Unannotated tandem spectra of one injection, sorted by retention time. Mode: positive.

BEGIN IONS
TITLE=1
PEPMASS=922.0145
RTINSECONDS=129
922.0082 100
855.3672 2
790.0055 3
587.9686 3
492.2038 2
317.0957 2
205.0911 2
END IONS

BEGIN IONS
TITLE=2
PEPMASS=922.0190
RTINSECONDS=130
512.3347 89
493.9109 90
363.0132 95
304.9493 93
266.0806 83
255.0779 85
247.0837 83
164.8872 100
END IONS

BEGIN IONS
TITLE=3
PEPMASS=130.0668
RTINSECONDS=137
130.0670 100
128.0521 4
128.0289 1
104.0598 2
103.0575 16
103.0343 1
102.0483 2
END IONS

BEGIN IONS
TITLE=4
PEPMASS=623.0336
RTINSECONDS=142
623.0323 83
558.0159 29
540.0043 100
477.9898 38
475.9934 23
455.9870 20
415.9713 10
413.9762 13
393.9700 23
331.9539 12
END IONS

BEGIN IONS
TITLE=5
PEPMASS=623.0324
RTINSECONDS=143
623.0325 91
558.0130 35
541.0066 14
540.0054 100
477.9879 46
475.9922 21
455.9850 23
415.9711 16
413.9766 16
393.9710 26
END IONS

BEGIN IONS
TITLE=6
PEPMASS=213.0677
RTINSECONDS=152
195.0471 5
186.0718 17
185.0705 100
185.0323 4
167.0615 7
164.0741 4
140.0546 10
136.0807 4
115.0586 6
END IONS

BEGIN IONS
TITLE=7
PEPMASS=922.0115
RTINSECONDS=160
922.0118 100
756.1428 3
610.0995 3
415.2291 3
322.9467 3
317.1450 3
303.0485 3
302.0758 12
301.0710 61
152.0635 3
END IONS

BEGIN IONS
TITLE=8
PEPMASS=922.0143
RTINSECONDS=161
922.0193 100
789.9578 5
677.9335 4
342.1164 5
304.0554 4
303.0673 4
302.0743 21
301.0721 72
301.0051 5
146.0778 4
END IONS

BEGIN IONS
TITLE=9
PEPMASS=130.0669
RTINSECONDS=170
130.0660 100
128.0513 4
103.0559 17
103.0176 2
102.0330 3
END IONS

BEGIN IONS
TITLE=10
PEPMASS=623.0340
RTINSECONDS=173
623.0305 82
558.0151 31
541.0095 12
540.0076 100
477.9884 42
475.9908 23
455.9901 19
415.9725 15
413.9736 15
393.9688 22
END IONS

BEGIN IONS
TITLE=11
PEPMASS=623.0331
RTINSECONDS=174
623.0322 84
558.0174 39
541.0040 12
540.0054 100
477.9897 38
475.9925 25
455.9853 21
413.9766 16
393.9693 24
331.9527 15
END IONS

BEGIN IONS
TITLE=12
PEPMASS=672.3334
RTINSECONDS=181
672.3378 100
576.2644 8
575.2606 16
529.2863 9
529.2318 9
409.1667 6
354.0632 7
263.0880 6
203.0911 8
184.0921 7
END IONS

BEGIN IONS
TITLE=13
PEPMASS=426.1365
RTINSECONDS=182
423.2171 20
284.0974 26
283.1048 63
274.0345 15
256.1008 43
255.1138 100
241.0929 15
240.0868 23
199.1431 18
196.0632 26
END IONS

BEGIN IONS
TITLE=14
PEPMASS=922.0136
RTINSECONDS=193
922.0269 100
575.2621 5
574.2411 10
574.2021 4
516.2496 4
498.2140 5
444.1758 5
358.1323 4
232.1694 4
227.1015 6
END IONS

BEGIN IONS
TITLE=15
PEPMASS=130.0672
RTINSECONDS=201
130.0674 100
128.0519 3
119.0505 1
104.0551 2
103.0570 17
END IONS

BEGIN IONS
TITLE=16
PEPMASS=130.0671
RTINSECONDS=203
130.0667 100
128.0516 3
104.0533 1
103.0562 15
103.0298 1
102.0462 1
101.0497 1
END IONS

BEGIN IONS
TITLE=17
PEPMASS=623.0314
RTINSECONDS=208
623.0311 91
558.0146 32
541.0071 13
540.0062 100
477.9873 38
475.9923 22
455.9844 19
415.9702 14
413.9753 15
393.9705 21
END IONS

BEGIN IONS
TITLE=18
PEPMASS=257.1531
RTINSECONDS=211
255.0564 11
255.0392 8
199.1465 7
195.0977 9
177.1152 11
157.1010 16
128.0209 8
126.0229 100
125.9957 7
107.0877 7
END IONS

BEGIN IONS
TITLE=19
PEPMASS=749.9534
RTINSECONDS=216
482.2939 6
466.2829 9
465.2846 31
464.2811 100
462.2623 4
461.2512 4
460.2512 15
339.2673 5
335.2368 6
208.0648 4
END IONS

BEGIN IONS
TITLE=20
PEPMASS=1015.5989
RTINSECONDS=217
516.2973 7
499.2927 7
498.2869 21
481.2807 12
480.2758 37
464.2730 13
463.2699 32
462.2657 100
460.2489 8
337.2523 16
END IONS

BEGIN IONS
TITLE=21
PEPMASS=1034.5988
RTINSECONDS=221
1031.5934 10
516.2964 14
499.2900 11
498.2868 34
481.2794 16
480.2760 49
464.2671 9
463.2692 33
462.2658 100
337.2514 12
END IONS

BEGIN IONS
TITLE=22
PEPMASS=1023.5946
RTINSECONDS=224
1014.5915 12
1013.5823 16
517.3019 19
516.2968 63
499.2909 27
498.2856 86
481.2803 32
480.2762 100
463.2692 23
462.2660 71
END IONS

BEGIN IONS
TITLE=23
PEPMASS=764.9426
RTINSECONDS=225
516.2952 12
499.2896 8
498.2860 29
482.2779 8
481.2799 24
480.2757 81
464.2677 10
463.2695 30
462.2657 100
337.2519 26
END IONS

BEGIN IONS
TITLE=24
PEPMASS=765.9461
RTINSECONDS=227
498.2835 16
482.2896 25
481.2780 14
480.2720 36
466.2839 12
465.2869 34
464.2823 100
463.2715 22
462.2708 51
337.2484 14
END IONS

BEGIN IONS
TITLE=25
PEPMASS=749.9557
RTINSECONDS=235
500.3046 2
483.2953 4
482.2925 12
466.2839 9
465.2836 30
464.2809 100
339.2676 4
END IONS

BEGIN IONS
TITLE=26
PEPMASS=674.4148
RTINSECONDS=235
465.2957 13
464.2787 28
348.1610 5
339.2697 5
208.0488 5
177.0957 5
176.1216 11
175.1209 100
116.0726 5
116.0541 6
END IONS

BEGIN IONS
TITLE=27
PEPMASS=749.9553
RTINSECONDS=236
483.2968 4
482.2924 14
466.2826 9
465.2845 30
464.2809 100
339.2662 3
201.1649 2
END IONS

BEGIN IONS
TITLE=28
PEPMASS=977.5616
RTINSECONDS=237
482.2954 10
480.2592 8
479.2627 30
478.2598 100
466.2819 8
465.2852 28
464.2813 91
460.2511 6
353.2448 14
335.2337 8
END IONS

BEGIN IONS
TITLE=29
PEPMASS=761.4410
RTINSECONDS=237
522.2834 2
486.2499 3
483.2967 3
482.2920 9
466.2800 9
465.2841 31
464.2808 100
339.2680 4
208.0640 3
201.1637 3
END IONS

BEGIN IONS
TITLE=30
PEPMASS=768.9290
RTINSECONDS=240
503.2347 2
502.2273 7
483.2978 2
482.2921 7
466.2818 8
465.2851 31
464.2821 100
339.2676 5
208.0636 3
201.1651 4
END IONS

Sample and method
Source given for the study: animalia
Mass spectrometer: maXis
Preparation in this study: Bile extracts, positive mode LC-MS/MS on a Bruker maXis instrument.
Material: bile
Method: positive mode LC-MS/MS, maXis
Data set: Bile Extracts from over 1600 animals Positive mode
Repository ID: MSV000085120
